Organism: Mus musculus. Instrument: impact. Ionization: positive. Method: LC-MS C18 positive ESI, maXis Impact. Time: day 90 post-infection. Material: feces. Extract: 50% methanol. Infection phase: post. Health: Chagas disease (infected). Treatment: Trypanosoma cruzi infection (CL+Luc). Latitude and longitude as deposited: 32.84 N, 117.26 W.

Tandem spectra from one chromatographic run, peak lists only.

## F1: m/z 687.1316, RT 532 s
mass:
89.0639, 99.0843, 115.0786, 117.0948, 133.0890, 144.0800, 157.1248, 166.0928, 175.1346, 177.1146, 233.1749, 391.2302, 393.2103, 418.2521, 419.2617, 447.2925, 449.2706, 463.2895, 491.3154, 493.2974, 505.3344, 535.3491, 593.3760, 629.4177, 629.7532, 653.4125, 667.4225, 681.4532, 683.4258, 684.4395, 684.7764
I(rel):
506, 474, 466, 999, 673, 410, 516, 254, 584, 444, 243, 259, 352, 224, 301, 238, 299, 231, 212, 206, 246, 279, 238, 522, 511, 307, 287, 265, 214, 232, 268

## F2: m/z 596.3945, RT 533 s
mass:
89.0643, 99.0849, 117.0941, 133.0900, 144.0798, 157.1265, 175.1363, 177.1171, 233.1771, 313.1979, 331.2095, 349.1835, 371.2329, 389.2519, 407.2198, 418.7596, 429.2829, 447.2925, 447.7801, 448.2927, 465.2701, 476.2985, 476.8006, 487.3214, 505.3284, 505.8225, 534.3303, 563.3768, 564.3755, 581.3545, 596.3928
I(rel):
57, 32, 188, 95, 38, 36, 89, 39, 51, 65, 83, 118, 52, 146, 31, 33, 37, 201, 45, 34, 36, 68, 35, 45, 106, 40, 39, 94, 32, 60, 999

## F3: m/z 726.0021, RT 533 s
mass:
87.0499, 99.0848, 108.0897, 115.0794, 117.0576, 117.0942, 133.0899, 144.0807, 157.1053, 157.1242, 175.1363, 186.1299, 233.1762, 291.2160, 313.2022, 389.2157, 389.2532, 429.2815, 447.2801, 505.3001, 505.3290, 621.3849, 663.7750, 679.4265, 680.4426, 699.4807, 699.9810, 703.4694, 703.7863, 704.1276, 721.9977, 722.4947, 722.7702, 722.9954, 723.4382, 723.5029
I(rel):
146, 159, 139, 171, 219, 481, 136, 108, 128, 123, 306, 139, 293, 110, 114, 240, 291, 122, 187, 136, 171, 123, 97, 213, 94, 184, 95, 124, 213, 120, 117, 999, 165, 571, 131, 158

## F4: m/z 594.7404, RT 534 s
mass:
89.0632, 99.0861, 117.0949, 133.0886, 144.0818, 157.1277, 175.1348, 177.1169, 186.1276, 233.1783, 313.1993, 331.2091, 349.1875, 371.2379, 389.2487, 389.7438, 407.2225, 447.2927, 447.7723, 448.2943, 465.2703, 503.3150, 505.3311, 523.3169, 563.3685, 564.3774, 581.3486, 591.7181, 591.8840, 592.1334, 592.3860
I(rel):
345, 202, 853, 390, 187, 205, 756, 318, 267, 332, 463, 563, 648, 292, 999, 210, 323, 908, 301, 282, 381, 279, 709, 263, 411, 238, 475, 246, 252, 586, 416

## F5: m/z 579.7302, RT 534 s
mass:
81.0356, 87.0485, 99.0850, 117.0950, 118.0977, 133.0907, 157.1258, 175.1367, 186.1259, 221.1378, 305.1608, 313.1973, 331.2125, 363.2033, 371.2410, 389.2542, 390.2487, 421.2397, 425.2640, 425.7636, 447.2903, 454.2767, 479.2869, 505.3370, 506.3360, 537.3262, 563.3774, 564.3801, 576.3672, 577.3760
I(rel):
205, 295, 394, 747, 275, 320, 318, 264, 269, 200, 299, 273, 467, 507, 420, 912, 202, 300, 240, 275, 999, 297, 217, 559, 221, 440, 342, 266, 196, 195

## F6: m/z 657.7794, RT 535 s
mass:
87.0486, 89.0643, 99.0853, 115.0788, 117.0952, 133.0891, 157.1264, 166.0952, 175.1356, 177.1160, 233.1764, 347.2007, 349.1857, 377.2168, 389.2493, 393.2065, 405.2442, 421.2442, 435.2526, 447.2921, 463.2885, 479.2773, 505.3345, 579.3704, 625.3770, 637.4136, 651.4302, 653.4053, 654.7641, 655.0897, 655.3899, 655.4274
I(rel):
312, 393, 469, 490, 999, 681, 230, 365, 786, 449, 308, 230, 213, 273, 368, 266, 313, 288, 215, 300, 241, 207, 364, 284, 226, 347, 222, 260, 382, 394, 232, 320

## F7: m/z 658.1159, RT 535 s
mass:
87.0496, 89.0629, 115.0798, 117.0945, 133.0904, 144.0800, 157.1254, 166.0945, 175.1376, 177.1162, 233.1787, 313.2005, 349.1837, 374.2332, 389.2501, 393.2130, 435.2565, 447.2905, 463.2833, 493.3030, 505.3365, 507.3127, 537.3214, 551.3367, 563.3744, 565.3552, 593.3785, 637.4136, 651.4269, 655.0964, 655.4296
I(rel):
553, 214, 425, 999, 789, 358, 399, 243, 907, 391, 408, 232, 244, 220, 500, 292, 224, 293, 216, 223, 483, 334, 220, 248, 283, 252, 257, 263, 262, 350, 391

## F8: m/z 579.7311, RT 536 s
mass:
87.0510, 89.0641, 117.0945, 133.0893, 157.1064, 157.1271, 175.1374, 177.1165, 233.1770, 299.1415, 305.1601, 313.2002, 363.1993, 389.2504, 390.2555, 421.2459, 425.2590, 425.7699, 445.2787, 447.2920, 454.2806, 482.3087, 483.3087, 503.3138, 505.3318, 512.8357, 537.3245, 541.3502, 563.3746, 576.3751
I(rel):
179, 189, 639, 151, 165, 173, 526, 219, 294, 676, 218, 379, 282, 999, 209, 184, 233, 155, 179, 542, 154, 185, 379, 195, 391, 146, 202, 157, 468, 194

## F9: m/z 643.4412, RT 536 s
mass:
87.0482, 89.0640, 99.0844, 115.0798, 117.0944, 133.0890, 144.0809, 157.1232, 175.1360, 233.1781, 333.1914, 363.2038, 389.2530, 405.2427, 419.2559, 429.2824, 435.2604, 447.2826, 449.2700, 451.2150, 463.2890, 505.3353, 521.3346, 563.3687, 581.3557, 593.3901, 621.4106, 639.3934, 640.0768, 640.4144, 640.7533, 641.4210
I(rel):
263, 349, 322, 311, 529, 999, 204, 237, 674, 329, 218, 221, 293, 186, 254, 200, 224, 258, 213, 224, 212, 283, 230, 246, 191, 201, 220, 228, 347, 460, 187, 232

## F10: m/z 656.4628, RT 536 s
mass:
89.0643, 99.0849, 117.0962, 133.0900, 157.1242, 166.0931, 175.1359, 177.1142, 233.1772, 331.2075, 377.2173, 389.2529, 391.2264, 447.2918, 462.2848, 481.2663, 491.3207, 505.3307, 535.3530, 563.3755, 567.3381, 621.4189, 623.3977, 651.4257, 653.3934, 653.7263, 654.0737, 654.4196, 654.7406
I(rel):
635, 559, 999, 647, 343, 310, 862, 387, 332, 241, 267, 656, 363, 636, 278, 306, 263, 546, 344, 344, 232, 243, 235, 269, 381, 304, 357, 280, 324

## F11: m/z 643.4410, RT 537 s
mass:
87.0482, 89.0644, 99.0839, 103.0423, 115.0795, 117.0941, 133.0904, 144.0793, 157.1262, 175.1362, 177.1155, 233.1758, 347.2072, 361.2209, 377.2106, 389.2511, 391.2297, 393.2116, 395.2533, 403.2518, 405.2491, 447.2883, 505.3278, 563.3758, 579.3756, 595.3681, 609.3809, 637.4175, 639.3895, 640.0845, 640.4240, 641.4290
I(rel):
339, 533, 375, 210, 298, 999, 596, 285, 207, 883, 356, 342, 219, 273, 263, 447, 328, 222, 235, 298, 226, 657, 326, 299, 231, 235, 253, 385, 248, 331, 501, 208

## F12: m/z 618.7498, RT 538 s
mass:
81.0361, 87.0490, 99.0840, 103.0441, 108.0898, 115.0804, 117.0964, 133.0901, 175.1361, 233.1792, 313.1987, 331.2116, 363.1642, 371.2495, 389.2162, 389.2537, 390.2559, 396.2233, 421.2126, 447.2898, 448.2967, 454.2727, 483.2914, 487.3247, 505.3346, 541.3317, 563.3718, 595.3253, 615.4051, 615.7415, 616.0724, 616.4102, 616.7373
I(rel):
77, 155, 110, 182, 98, 191, 393, 129, 293, 127, 143, 240, 156, 75, 71, 223, 103, 100, 97, 285, 83, 85, 121, 72, 270, 91, 144, 104, 600, 999, 553, 260, 225

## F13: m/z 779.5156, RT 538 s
mass:
87.0485, 99.0855, 100.0906, 103.0449, 115.0805, 117.0951, 157.1062, 157.1237, 175.1367, 179.1031, 186.1261, 215.1488, 233.1748, 244.1649, 255.1586, 313.1993, 331.2112, 375.2030, 389.2533, 433.2422, 447.2954, 491.2873, 505.3376, 549.3311, 550.3217, 563.3664, 607.3712, 608.3781, 621.3904, 665.4122, 679.4627, 722.8085, 723.1448, 723.4539, 776.5081, 779.5159
I(rel):
29, 30, 19, 29, 37, 89, 34, 29, 82, 18, 17, 19, 39, 17, 23, 34, 18, 22, 52, 31, 46, 43, 33, 27, 16, 26, 20, 18, 19, 22, 16, 19, 22, 37, 20, 999

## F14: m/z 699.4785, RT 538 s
mass:
81.0369, 87.0489, 99.0854, 101.1001, 115.0794, 117.0948, 118.0983, 157.1072, 157.1252, 175.1362, 186.1274, 197.1184, 233.1775, 255.1563, 291.2176, 313.2006, 331.2104, 371.2396, 389.2527, 390.2550, 429.2834, 445.2764, 447.2932, 448.2967, 487.3227, 505.3361, 506.3392, 563.3765, 564.3826, 621.4186, 622.4250, 679.4583, 680.4612, 699.4788
I(rel):
9, 10, 25, 8, 14, 69, 8, 25, 17, 47, 28, 9, 32, 9, 8, 19, 30, 12, 68, 16, 8, 8, 75, 14, 11, 65, 13, 52, 19, 41, 14, 33, 9, 999

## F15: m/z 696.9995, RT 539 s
mass:
87.0491, 99.0852, 108.0904, 115.0790, 117.0944, 118.0982, 133.0888, 157.1064, 157.1252, 175.1359, 186.1271, 215.1471, 233.1772, 255.1596, 291.2154, 313.2011, 331.2117, 371.2395, 389.2525, 390.2563, 445.2786, 447.2920, 448.2935, 487.3210, 505.3342, 506.3357, 563.3771, 564.3819, 621.4164, 622.4259, 661.4534, 674.4425, 679.4586, 680.4608, 693.7920, 694.1174
I(rel):
169, 189, 155, 318, 999, 131, 143, 315, 318, 733, 397, 138, 477, 136, 157, 281, 268, 215, 841, 173, 133, 871, 252, 124, 801, 197, 502, 233, 451, 142, 106, 121, 446, 184, 147, 134

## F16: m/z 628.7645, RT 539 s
mass:
87.0487, 89.0646, 99.0856, 115.0785, 117.0948, 133.0898, 144.0800, 157.1281, 175.1358, 177.1155, 233.1775, 255.1602, 331.1019, 331.2094, 371.2362, 389.2519, 393.2108, 405.2474, 421.2430, 433.2779, 447.2951, 463.2904, 477.3019, 505.3334, 507.3118, 509.2943, 563.3709, 579.3699, 621.4166, 625.4053, 625.7490
I(rel):
290, 359, 302, 362, 999, 684, 235, 245, 750, 261, 415, 225, 321, 355, 319, 659, 275, 297, 253, 259, 419, 220, 249, 639, 242, 252, 308, 222, 256, 412, 459

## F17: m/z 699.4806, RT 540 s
mass:
81.0363, 87.0487, 99.0852, 115.0791, 117.0954, 133.0907, 157.1078, 157.1257, 175.1359, 186.1272, 215.1469, 233.1761, 255.1598, 291.2187, 313.2020, 331.2108, 371.2441, 387.2318, 389.2528, 390.2589, 429.2832, 445.2770, 447.2921, 448.2945, 503.3209, 505.3369, 506.3391, 545.3679, 561.3631, 563.3757, 564.3840, 619.3984, 621.4186, 679.4579, 680.4605, 699.4784
I(rel):
9, 10, 18, 18, 85, 18, 26, 27, 54, 25, 11, 32, 8, 9, 25, 23, 10, 9, 62, 15, 13, 10, 72, 21, 9, 67, 20, 11, 11, 47, 18, 10, 43, 32, 12, 999

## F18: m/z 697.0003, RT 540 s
mass:
89.0634, 99.0850, 108.0913, 115.0788, 117.0946, 157.1055, 157.1265, 175.1361, 177.1163, 186.1278, 233.1762, 255.1534, 291.2169, 313.2020, 331.2118, 371.2409, 389.2509, 390.2569, 429.2859, 447.2935, 448.2984, 487.3246, 505.3361, 506.3365, 545.3680, 563.3750, 564.3728, 619.4078, 621.4166, 622.4235, 679.4604, 693.4537, 693.7913, 694.1245, 694.4568, 694.7875
I(rel):
115, 272, 164, 221, 999, 134, 283, 888, 132, 171, 436, 126, 141, 168, 265, 175, 672, 141, 179, 627, 211, 118, 654, 197, 110, 575, 171, 137, 362, 145, 367, 573, 887, 638, 248, 115

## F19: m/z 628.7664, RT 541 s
mass:
87.0493, 89.0644, 117.0948, 133.0887, 144.0809, 157.1262, 166.0956, 175.1363, 177.1173, 223.0672, 225.0454, 233.1783, 299.0663, 313.2015, 331.2094, 355.0730, 371.2434, 389.2484, 393.2123, 411.2493, 447.2900, 448.3000, 451.2488, 491.3206, 498.3080, 505.3310, 509.2974, 563.3760, 567.3330, 621.4161, 625.3762
I(rel):
214, 213, 999, 405, 294, 269, 250, 595, 276, 369, 184, 292, 299, 218, 246, 572, 276, 470, 430, 232, 700, 180, 231, 176, 207, 674, 218, 468, 476, 298, 549

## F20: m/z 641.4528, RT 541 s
mass:
87.0501, 89.0647, 99.0846, 117.0953, 133.0893, 157.1088, 175.1364, 177.1166, 233.1776, 313.1996, 331.2077, 371.2437, 389.2525, 404.2438, 433.2621, 437.2377, 447.2921, 491.3079, 495.2807, 505.3352, 506.3406, 549.3427, 549.8506, 553.3271, 563.3776, 611.3668, 615.3945, 615.7444, 621.4149, 638.3806, 638.7132, 639.4161, 639.7450
I(rel):
171, 197, 187, 565, 355, 195, 485, 199, 252, 174, 252, 245, 478, 229, 295, 305, 459, 286, 174, 383, 203, 222, 152, 272, 395, 203, 168, 191, 307, 157, 196, 999, 873

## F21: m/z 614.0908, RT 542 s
mass:
87.0498, 89.0641, 99.0850, 115.0787, 117.0964, 133.0894, 157.1265, 175.1366, 177.1152, 223.0684, 233.1798, 313.2013, 331.2125, 349.1859, 355.0739, 356.0681, 389.2477, 419.2615, 447.2920, 448.3018, 476.2951, 505.3349, 506.3250, 523.3116, 537.3280, 563.3732, 581.3527, 611.3920, 611.8929, 612.3926
I(rel):
365, 376, 264, 357, 770, 489, 424, 724, 285, 304, 232, 273, 359, 263, 421, 194, 646, 232, 721, 211, 210, 535, 193, 203, 209, 343, 320, 999, 706, 215

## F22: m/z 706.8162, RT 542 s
mass:
87.0485, 89.0652, 99.0855, 115.0807, 117.0953, 133.0902, 144.0812, 157.1253, 175.1355, 177.1154, 184.0771, 188.1060, 233.1778, 349.1865, 361.2217, 367.2232, 389.2516, 391.2262, 393.2128, 421.2437, 429.2844, 447.2877, 449.2787, 463.2909, 565.3580, 579.3688, 595.3687, 623.4008, 649.1139, 653.4075, 670.4622, 681.4434, 695.4500
I(rel):
240, 437, 274, 246, 999, 744, 238, 419, 464, 445, 211, 193, 286, 159, 155, 154, 172, 184, 248, 157, 162, 169, 166, 178, 164, 155, 167, 184, 160, 184, 206, 268, 162

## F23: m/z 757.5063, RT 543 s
mass:
81.0350, 87.0497, 99.0846, 108.0920, 115.0793, 117.0592, 117.0952, 133.0913, 157.1061, 157.1271, 175.1362, 186.1263, 233.1770, 291.2214, 313.1999, 331.2090, 389.2163, 389.2520, 390.2565, 419.2666, 447.2601, 447.2940, 505.3315, 563.3387, 563.3719, 593.3840, 621.3921, 679.4281, 680.4268, 728.4993, 737.4656, 738.4710, 754.1368, 754.4805, 754.8126, 757.5039
I(rel):
23, 19, 40, 18, 35, 36, 121, 22, 31, 40, 82, 26, 71, 17, 25, 24, 26, 73, 19, 18, 45, 58, 54, 36, 45, 18, 40, 43, 19, 17, 29, 20, 21, 24, 18, 999

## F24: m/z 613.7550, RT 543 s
mass:
87.0491, 89.0648, 99.0853, 115.0795, 117.0946, 133.0901, 157.1263, 175.1367, 177.1164, 233.1792, 285.0098, 313.2000, 331.2113, 349.1806, 355.0749, 371.2397, 389.2504, 390.2561, 407.2247, 418.2597, 447.2904, 465.2635, 476.2950, 505.3294, 505.8199, 523.3069, 534.3395, 563.3720, 564.3773, 581.3557, 610.3990, 610.7278, 611.3896, 611.8896
I(rel):
316, 346, 341, 231, 926, 459, 399, 661, 202, 242, 205, 401, 263, 446, 325, 234, 802, 237, 355, 216, 999, 262, 263, 817, 218, 313, 225, 584, 206, 528, 264, 347, 645, 374

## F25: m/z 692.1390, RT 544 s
mass:
87.0486, 89.0648, 99.0853, 115.0796, 117.0953, 133.0901, 157.1056, 157.1252, 166.0946, 175.1365, 177.1151, 233.1767, 349.1841, 363.2032, 371.2379, 389.2575, 391.2322, 419.2629, 433.2781, 447.2900, 476.3011, 477.3055, 505.3351, 579.3746, 621.4229, 623.3956, 634.4225, 637.4196, 667.4214, 679.4583, 681.4358, 688.4483, 688.7791, 689.1176
I(rel):
326, 320, 359, 449, 999, 813, 180, 414, 187, 624, 427, 443, 232, 203, 177, 244, 195, 201, 207, 334, 210, 185, 297, 231, 214, 194, 190, 216, 225, 184, 210, 229, 279, 323

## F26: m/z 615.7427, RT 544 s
mass:
87.0485, 89.0640, 117.0941, 133.0894, 144.0810, 157.1263, 166.0947, 175.1355, 177.1157, 233.1739, 313.2007, 331.2118, 349.1837, 371.2434, 389.2524, 390.2628, 407.2254, 418.2598, 418.7630, 447.2892, 448.2940, 465.2667, 476.2977, 505.3334, 506.3410, 534.3391, 534.8461, 563.3738, 564.3821, 581.3513, 615.7409
I(rel):
32, 30, 120, 49, 32, 45, 33, 67, 46, 41, 78, 55, 62, 46, 126, 29, 51, 63, 43, 182, 38, 31, 40, 110, 46, 29, 29, 81, 31, 41, 999

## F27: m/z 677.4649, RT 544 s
mass:
87.0485, 89.0638, 99.0851, 115.0782, 117.0949, 133.0897, 144.0814, 157.1268, 175.1351, 177.1160, 233.1756, 349.1848, 393.2106, 403.2541, 407.2276, 419.2638, 447.2852, 463.2849, 493.3017, 505.3305, 507.3156, 551.3424, 579.3743, 593.3834, 609.3844, 623.4102, 637.4204, 639.3849, 653.4086, 674.1057, 674.4416, 674.7771
I(rel):
409, 270, 377, 533, 999, 639, 273, 273, 659, 311, 338, 207, 275, 228, 228, 223, 297, 206, 259, 234, 208, 233, 201, 222, 225, 233, 231, 263, 229, 314, 444, 211

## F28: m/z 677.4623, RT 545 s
mass:
87.0504, 89.0653, 99.0848, 115.0792, 117.0947, 133.0896, 144.0799, 157.1267, 175.1349, 177.1158, 233.1774, 363.2026, 389.2516, 391.2291, 405.2460, 419.2637, 447.2878, 449.2674, 463.2906, 477.3014, 593.3848, 637.4075, 651.4244, 653.4085, 674.1003, 674.4357
I(rel):
366, 421, 624, 427, 999, 716, 216, 375, 740, 565, 269, 208, 313, 362, 319, 220, 328, 242, 245, 390, 335, 227, 331, 374, 277, 322

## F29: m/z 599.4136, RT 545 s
mass:
81.0374, 87.0496, 89.0647, 115.0793, 117.0953, 133.0896, 157.1078, 157.1250, 175.1357, 177.1179, 186.1263, 233.1763, 305.1594, 313.2033, 331.2105, 363.2007, 371.2419, 389.2521, 390.2601, 421.2440, 425.2606, 447.2939, 448.3009, 454.7901, 479.2908, 483.3041, 505.3378, 512.3337, 537.3286, 563.3797, 595.3696, 596.0500, 596.3738
I(rel):
306, 290, 205, 364, 999, 479, 349, 341, 633, 250, 247, 309, 292, 438, 282, 593, 297, 931, 200, 261, 203, 849, 219, 192, 259, 219, 563, 208, 339, 431, 429, 191, 352

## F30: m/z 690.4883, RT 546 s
mass:
87.0486, 89.0653, 99.0839, 115.0788, 117.0954, 133.0893, 144.0818, 157.1253, 166.0970, 175.1346, 177.1160, 233.1784, 313.1977, 371.2393, 375.2332, 389.2527, 405.2480, 446.2833, 447.2923, 449.2721, 477.2953, 505.3313, 506.3125, 521.3230, 535.3394, 563.3797, 593.3737, 621.4086, 623.4019, 637.4099, 664.4377, 679.4587, 687.4221, 688.1120, 688.4429, 688.7800
I(rel):
291, 407, 364, 445, 999, 853, 207, 444, 210, 599, 265, 311, 194, 202, 189, 465, 212, 233, 621, 197, 222, 450, 236, 211, 215, 354, 266, 257, 268, 201, 332, 283, 233, 825, 585, 487

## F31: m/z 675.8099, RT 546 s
mass:
87.0487, 89.0642, 99.0858, 115.0798, 117.0949, 133.0901, 144.0807, 175.1362, 177.1162, 319.1776, 371.2299, 375.2418, 377.2147, 389.2460, 391.2345, 407.2301, 419.2590, 433.2684, 435.2599, 447.2883, 449.2750, 505.3360, 535.3439, 593.3851, 609.3815, 639.4000, 667.4196, 673.4321, 673.7736, 674.1032
I(rel):
276, 336, 487, 639, 999, 787, 376, 573, 513, 247, 234, 242, 255, 273, 240, 235, 374, 232, 256, 303, 256, 323, 256, 224, 235, 220, 275, 354, 333, 576

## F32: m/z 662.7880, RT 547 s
mass:
89.0648, 99.0849, 115.0794, 117.0947, 133.0902, 157.1260, 175.1368, 177.1156, 233.1762, 377.2112, 389.2467, 405.2453, 419.2625, 421.2422, 433.2769, 435.2597, 447.2890, 477.2998, 493.2983, 495.2759, 535.3433, 551.3417, 563.3770, 593.3946, 595.3699, 609.3825, 621.4256, 637.4128, 653.4113, 659.4328, 659.7636
I(rel):
348, 341, 482, 999, 616, 214, 864, 382, 329, 220, 323, 312, 253, 251, 210, 222, 375, 255, 211, 194, 220, 214, 220, 243, 205, 306, 269, 338, 218, 451, 365

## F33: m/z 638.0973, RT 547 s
mass:
87.0482, 89.0641, 99.0849, 115.0808, 117.0948, 133.0901, 157.1249, 175.1354, 177.1171, 186.1293, 233.1769, 313.2000, 331.2109, 363.1627, 371.2455, 389.2513, 405.2524, 421.2031, 447.2901, 448.3011, 454.2685, 479.2506, 483.2977, 505.3347, 541.3311, 563.3745, 621.4128, 634.7531, 635.0832, 635.4229, 635.7533, 636.0809
I(rel):
385, 184, 278, 195, 489, 283, 245, 423, 152, 113, 265, 139, 174, 181, 119, 365, 112, 119, 332, 112, 138, 112, 113, 357, 152, 150, 169, 869, 999, 793, 334, 121

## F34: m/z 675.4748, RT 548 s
mass:
87.0492, 89.0624, 99.0861, 115.0791, 117.0945, 133.0899, 144.0816, 157.1252, 166.0915, 175.1360, 177.1158, 188.1058, 233.1775, 331.2071, 375.2323, 389.2552, 433.2721, 447.2939, 484.2934, 491.3171, 505.3311, 513.3138, 563.3755, 597.3506, 607.4020, 621.4214, 649.4335, 649.7584, 655.3882, 673.4351, 673.7673
I(rel):
272, 209, 197, 283, 999, 423, 187, 306, 170, 839, 228, 171, 370, 190, 168, 365, 192, 389, 248, 186, 420, 177, 428, 226, 185, 270, 234, 301, 336, 531, 387

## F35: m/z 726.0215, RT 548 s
mass:
81.0362, 87.0485, 99.0844, 108.0895, 115.0790, 117.0949, 133.0885, 137.1117, 157.1079, 157.1250, 175.1353, 177.1148, 186.1264, 215.1472, 233.1771, 291.2171, 313.1990, 331.2128, 371.2409, 389.2533, 390.2512, 429.2842, 447.2937, 448.2981, 503.3183, 505.3361, 506.3376, 563.3777, 564.3805, 621.4184, 622.4219, 679.4596, 680.4622, 722.8071, 723.1440, 723.4772
I(rel):
98, 168, 245, 139, 205, 999, 155, 98, 246, 239, 545, 104, 281, 105, 345, 156, 142, 250, 166, 515, 129, 90, 515, 195, 92, 548, 161, 557, 178, 427, 166, 296, 123, 352, 278, 203

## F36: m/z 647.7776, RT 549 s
mass:
87.0489, 89.0645, 99.0839, 115.0770, 117.0936, 133.0892, 175.1347, 177.1162, 233.1794, 319.1743, 361.2183, 389.2484, 391.2278, 393.2163, 439.2780, 447.2932, 449.2712, 477.3077, 493.2945, 505.3331, 521.3317, 563.3693, 595.3648, 609.3800, 637.4062, 644.7610, 645.0848, 645.4305, 645.7557
I(rel):
338, 317, 575, 355, 912, 999, 868, 373, 417, 312, 332, 350, 245, 286, 331, 444, 285, 255, 262, 424, 282, 287, 248, 260, 330, 636, 535, 266, 243

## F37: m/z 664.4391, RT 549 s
mass:
87.0488, 99.0853, 115.0789, 117.0943, 133.0894, 144.0803, 175.1361, 177.1154, 233.1787, 313.2029, 331.2087, 361.2213, 371.2425, 389.2503, 390.2563, 433.2738, 437.2349, 447.2928, 448.2932, 491.3077, 505.3355, 520.3253, 549.3489, 553.3178, 563.3791, 611.3578, 621.4200, 664.4390
I(rel):
47, 40, 42, 143, 65, 44, 74, 44, 56, 38, 37, 31, 31, 81, 40, 49, 53, 112, 31, 50, 121, 36, 40, 32, 59, 41, 47, 999

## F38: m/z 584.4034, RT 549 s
mass:
87.0500, 117.0960, 175.1356, 184.8908, 186.1316, 233.1734, 255.1602, 301.1578, 313.1993, 331.2095, 345.2033, 371.2432, 374.2328, 377.2102, 389.2525, 390.2600, 432.2737, 438.2939, 447.2918, 461.2935, 493.2987, 505.3336, 545.3685, 549.3298, 551.3405, 563.3765, 581.0450, 581.3828, 582.3672, 582.8687
I(rel):
288, 776, 392, 183, 161, 211, 192, 423, 225, 228, 214, 184, 170, 190, 630, 232, 173, 180, 999, 256, 232, 417, 235, 212, 200, 288, 398, 451, 466, 254

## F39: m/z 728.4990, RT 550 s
mass:
81.0363, 87.0494, 99.0851, 115.0795, 117.0950, 133.0888, 157.1068, 157.1253, 175.1352, 177.1167, 186.1280, 215.1460, 233.1778, 244.1684, 313.1994, 331.2086, 371.2413, 389.2523, 390.2528, 429.2818, 445.2765, 447.2938, 448.2989, 487.3257, 503.3202, 505.3356, 506.3372, 561.3614, 563.3751, 564.3826, 621.4179, 622.4226, 679.4600, 680.4590, 725.4559, 728.4991
I(rel):
11, 13, 28, 17, 66, 15, 36, 26, 59, 10, 36, 19, 30, 8, 22, 29, 16, 70, 15, 10, 9, 87, 19, 10, 13, 79, 24, 12, 64, 23, 62, 14, 39, 16, 11, 999

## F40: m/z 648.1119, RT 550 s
mass:
87.0489, 89.0641, 99.0834, 115.0791, 117.0947, 133.0895, 157.1239, 175.1366, 177.1166, 186.1291, 233.1768, 313.2024, 331.2122, 375.2346, 389.2516, 393.2098, 419.2673, 433.2728, 440.2683, 447.2904, 449.2755, 451.2528, 491.3179, 505.3361, 509.2965, 527.3372, 549.3606, 563.3752, 565.3535, 607.4038, 621.4202, 625.3759, 639.3950, 644.7581, 645.0872, 645.7605
I(rel):
237, 384, 488, 314, 999, 539, 423, 675, 291, 176, 360, 308, 286, 185, 482, 373, 212, 199, 217, 537, 173, 246, 201, 626, 195, 176, 194, 320, 186, 212, 277, 349, 185, 244, 232, 216
